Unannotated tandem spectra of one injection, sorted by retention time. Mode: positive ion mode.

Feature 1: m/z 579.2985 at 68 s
225.0869 6 | 346.1721 6 | 356.1815 10 | 417.2455 7 | 459.2560 100 | 460.2592 17
543.2771 7 | 579.2983 43

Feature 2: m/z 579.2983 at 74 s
346.1720 8 | 356.1814 7 | 417.2457 7 | 441.2455 5 | 459.2560 100 | 460.2588 15
543.2771 8 | 579.2982 35

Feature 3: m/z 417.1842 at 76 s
129.1022 8 | 142.0475 11 | 279.1316 15 | 297.1421 100 | 298.1458 9 | 304.1618 5
417.1852 6

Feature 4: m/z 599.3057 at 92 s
129.1022 6 | 175.1190 12 | 437.2509 7 | 461.2506 9 | 479.2614 100 | 480.2641 16
563.2828 15 | 599.3069 12

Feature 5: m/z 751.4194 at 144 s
518.2932 11 | 631.3773 100 | 632.3801 24 | 715.3984 5 | 751.4190 24

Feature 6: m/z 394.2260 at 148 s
128.1069 100 | 129.1102 13 | 160.0968 5 | 185.1647 6 | 227.1754 12 | 231.1703 25
232.1738 5 | 255.1701 4 | 273.1808 73 | 274.1843 20 | 309.1807 26 | 310.1841 9
357.2033 4

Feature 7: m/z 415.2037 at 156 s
182.0789 4 | 196.0944 4 | 277.1523 5 | 295.1629 100 | 296.1664 10 | 301.1161 5
415.2055 10

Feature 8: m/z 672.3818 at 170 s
116.0706 6 | 213.1233 100 | 214.1269 6 | 241.1546 12 | 251.1502 8 | 263.1389 6
297.1811 4 | 409.1715 10 | 410.1748 4

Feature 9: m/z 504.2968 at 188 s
112.0757 79 | 179.1543 8 | 183.1492 44 | 196.0967 9 | 197.1647 9 | 207.1492 11
211.1441 54 | 214.1073 11 | 217.1548 8 | 224.0919 15 | 225.1598 100 | 226.1632 10
227.1026 7 | 229.1547 75 | 232.1180 22 | 235.1441 27 | 242.0659 8 | 242.1388 7
245.1860 20 | 249.1600 6 | 253.1547 55 | 288.1442 7 | 309.1809 35 | 323.1967 7
337.1758 27 | 342.2388 43 | 366.2387 6 | 379.0954 6 | 384.2493 41 | 420.2493 44
421.2524 7 | 450.2598 15 | 461.2866 7 | 468.2705 61 | 469.2738 13 | 486.2810 9

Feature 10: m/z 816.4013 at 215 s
136.0757 6 | 178.0862 5 | 229.1547 100 | 230.1585 5 | 299.1389 9 | 321.1809 8
327.1338 15 | 328.2230 7 | 341.1497 31 | 351.1338 4 | 369.1446 45 | 370.1479 6
425.1707 34 | 426.1738 5 | 435.1550 4 | 453.1654 9 | 468.2131 4

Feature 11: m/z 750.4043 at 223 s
229.1548 13 | 251.1503 34 | 302.1709 5 | 324.0826 5 | 342.2392 16 | 364.2343 86
365.1821 4 | 365.2379 10 | 381.1773 4 | 392.1454 6 | 409.1718 99 | 410.1755 9
504.2455 12 | 522.2557 100 | 523.2589 17 | 592.3811 14

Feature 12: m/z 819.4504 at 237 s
241.1547 6 | 263.1391 22 | 360.1918 100 | 361.1953 13 | 435.1868 5

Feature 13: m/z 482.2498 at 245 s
166.0862 88 | 167.0895 6 | 194.0811 5 | 210.0760 13 | 212.0916 4 | 279.1702 100
280.1736 11 | 307.1650 20 | 323.1600 7 | 341.2069 6 | 438.2596 9

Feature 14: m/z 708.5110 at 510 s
439.2042 6 | 495.2655 64 | 496.2687 10 | 551.3279 100 | 552.3312 25 | 607.3908 60
608.3940 18 | 663.4529 12 | 664.4567 6

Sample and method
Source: Roseateles sp. YR242
Mass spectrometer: Q Exactive
Method: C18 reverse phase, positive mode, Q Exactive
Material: culture supernatant
Extract: methanol-water (1:1)
Strain: Roseateles sp. YR242
Medium: R2A
Data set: Populus trees 153 microbial isolates
Tags: Populus tree, Plant-microbiome
